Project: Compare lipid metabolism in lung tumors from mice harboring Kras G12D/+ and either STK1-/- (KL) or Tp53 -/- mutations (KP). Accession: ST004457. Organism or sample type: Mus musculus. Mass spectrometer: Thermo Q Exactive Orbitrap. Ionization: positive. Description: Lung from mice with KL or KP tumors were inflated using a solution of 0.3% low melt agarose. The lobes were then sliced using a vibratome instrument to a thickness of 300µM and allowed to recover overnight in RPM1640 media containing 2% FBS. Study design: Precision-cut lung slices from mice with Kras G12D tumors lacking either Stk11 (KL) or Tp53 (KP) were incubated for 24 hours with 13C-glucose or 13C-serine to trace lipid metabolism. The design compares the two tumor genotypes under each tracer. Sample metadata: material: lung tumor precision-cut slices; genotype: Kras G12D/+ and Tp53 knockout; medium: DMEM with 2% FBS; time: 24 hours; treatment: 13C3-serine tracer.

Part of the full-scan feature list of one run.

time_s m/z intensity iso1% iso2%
854 1271.238 1.2e6 80 -
854 876.683 1.1e6 58 -
854 783.762 6.5e5 - -
855 636.655 2.0e6 - -
855 677.654 1.7e6 56 -
855 834.636 7.7e5 69 -
855 940.738 2.0e6 - -
855 931.842 1.2e6 - -
855 884.826 1.0e6 58 -
855 1292.217 9.9e5 102 62
856 906.259 1.8e6 67 65
856 1270.235 1.4e6 - -
856 1303.294 1.4e6 83 43
856 819.666 3.8e6 - -
856 575.501 1.6e6 - -
856 1325.276 8.7e5 112 55
857 570.545 6.0e6 43 8
857 622.577 4.0e6 38 -
857 686.584 2.7e6 66 -
857 856.678 9.1e5 - -
857 1575.363 7.3e5 109 94
857 828.743 6.3e5 - -
857 553.519 4.9e6 44 -
857 612.607 3.6e6 54 17
857 707.677 2.8e6 46 -
857 828.683 2.0e6 54 -
857 1509.411 9.2e5 109 77
857 1553.381 9.2e5 110 69
857 692.666 6.2e5 - -
858 1318.232 6.8e6 95 54
858 810.637 1.0e6 - -
858 846.685 2.9e6 - -
858 1531.394 1.4e6 120 77
858 929.749 9.9e5 - -
859 943.714 1.5e6 - -
859 866.662 1.0e6 - -
859 864.728 7.3e5 63 -
859 811.669 2.6e6 53 -
859 920.771 2.1e6 - -
859 768.553 1.6e6 - -
859 746.569 1.5e6 - -
859 719.577 1.3e6 - -
859 725.531 1.1e6 - -
859 744.553 1.0e6 - -
859 702.543 9.6e5 - -
859 629.606 9.0e5 - -
859 870.754 8.9e5 - -
859 753.562 6.8e5 - -
860 654.666 3.9e6 - -
860 674.629 6.4e5 - -
860 679.584 6.2e5 - -
860 652.659 3.5e6 - -
860 838.701 3.1e6 - -
860 837.698 2.9e6 - -
860 1000.833 2.0e6 83 -
860 902.759 1.3e6 - -
860 882.830 1.0e6 - -
860 1267.149 7.6e5 80 -
861 927.741 4.6e6 - -
861 653.663 3.4e6 - -
861 836.695 3.3e6 - -
861 910.814 2.5e6 - -
861 853.687 1.4e6 - -
861 769.701 9.9e5 - -
861 867.665 7.5e5 - -
861 847.688 6.9e5 - -
861 619.527 4.8e6 40 10
861 635.500 6.3e5 - -
862 597.545 2.6e6 48 -
862 899.747 1.3e6 59 -
862 903.763 9.0e5 - -
862 933.787 8.7e5 - -
862 696.686 8.1e5 - -
862 858.739 5.1e6 58 22
862 852.684 2.7e6 - -
862 771.647 1.1e6 44 -
862 913.762 8.3e5 78 -
863 883.772 3.4e6 - -
863 928.744 2.5e6 - -
863 886.776 2.1e6 26 -
863 941.742 1.4e6 - -
863 672.577 1.1e6 - -
863 828.647 7.2e6 55 21
864 628.551 3.4e6 - -
864 1049.897 2.4e6 72 29
864 889.804 6.4e5 - -
865 909.809 6.4e6 - -
865 888.837 2.5e6 - -
865 753.428 2.3e6 47 -
865 934.786 1.8e6 - -
865 790.692 1.6e6 57 -
865 1132.044 8.6e5 86 -
865 1030.872 7.0e5 - -
865 885.773 6.1e6 - -
865 962.853 1.7e6 - -
865 1225.138 1.5e6 88 42
865 961.900 9.6e5 - -
865 593.490 9.5e5 43 -
865 889.725 6.4e5 - -
866 1030.804 1.1e6 68 -
866 606.619 9.7e5 - -
866 879.703 8.4e5 - -
866 613.555 6.2e5 - -
866 919.848 3.2e6 63 -
866 849.698 1.1e6 - -
866 810.709 6.9e5 - -
867 631.566 3.3e6 50 -
867 601.518 1.1e6 41 -
867 861.637 6.5e5 - -
867 826.712 7.4e6 - -
867 828.719 2.1e6 - -
867 1010.913 1.5e6 - -
867 878.701 1.3e6 - -
867 861.742 1.0e6 - -
867 1013.921 7.1e5 54 -
868 876.647 5.7e6 60 22
868 596.561 5.4e6 38 -
868 974.808 3.1e6 26 -
868 808.702 2.3e6 51 -
868 845.662 1.3e6 66 -
868 848.695 1.3e6 - -
868 960.837 8.4e5 - -
868 869.735 8.2e5 - -
868 769.557 7.8e5 - -
868 1028.864 2.2e6 75 -
868 771.684 1.6e6 43 -
868 921.856 7.7e5 - -
868 956.806 6.5e5 84 -
869 958.787 1.9e6 63 -
869 1023.820 1.0e6 - -
869 854.698 7.9e5 66 -
869 675.532 6.2e5 - -
870 696.626 4.5e6 44 16
870 770.680 3.0e6 - -
870 653.549 1.8e6 49 -
870 888.802 9.2e5 - -
870 893.679 8.5e5 - -
871 839.697 5.9e6 - -
871 646.611 1.2e6 - -
871 647.614 9.1e5 - -
871 608.625 7.9e5 - -
872 720.590 7.0e5 - -
872 677.653 1.6e6 - -
872 623.561 1.4e6 39 -
872 1022.816 1.1e6 - -
873 690.603 5.7e6 46 11
873 996.801 3.2e6 83 -
873 854.759 9.9e5 - -
873 632.634 5.5e6 - -
873 645.543 2.3e6 50 -
873 1389.963 6.4e5 - -
873 695.558 6.3e5 - -
874 847.292 1.0e6 74 49
874 673.576 9.8e5 48 -
874 690.635 8.6e5 47 -
874 846.292 1.2e6 - -
874 897.731 7.1e5 - -
875 944.710 3.5e6 57 -
875 603.533 3.1e6 35 -
875 874.629 1.5e6 59 -
875 960.897 1.4e6 - -
876 654.566 1.9e6 - -
876 851.697 1.8e6 53 -
876 716.618 9.4e5 - -
876 1388.960 7.3e5 - -
876 838.713 6.7e5 - -
876 672.626 3.3e6 - -
876 633.637 3.2e6 50 -
876 1371.933 6.8e5 86 -
877 648.593 7.0e6 46 -
877 856.726 9.2e5 - -
877 977.756 7.3e5 - -
878 673.629 2.4e6 52 14
878 728.582 2.3e6 50 15
878 632.569 1.9e6 - -
878 855.665 1.7e6 41 -
878 878.664 1.6e6 66 25
878 647.580 4.7e6 - -
878 916.676 1.4e6 - -
878 621.628 9.8e5 - -
878 887.825 9.2e5 - -
878 613.555 6.5e5 - -
879 854.722 1.1e6 - -
879 629.550 4.4e6 47 -
880 694.670 4.9e6 59 21
880 655.566 2.8e6 45 -
880 658.610 1.8e6 68 -
880 958.820 8.1e5 - -
880 883.770 7.0e5 - -
880 631.566 4.3e6 - -
880 855.729 2.3e6 47 -
881 957.787 1.3e6 - -
881 677.547 1.2e6 51 -
881 917.679 6.8e5 - -
881 1005.867 3.1e6 52 -
881 991.757 3.1e6 - -
881 886.822 1.4e6 - -
881 859.785 9.3e5 - -
881 951.740 6.4e5 - -
882 917.741 4.2e6 32 -
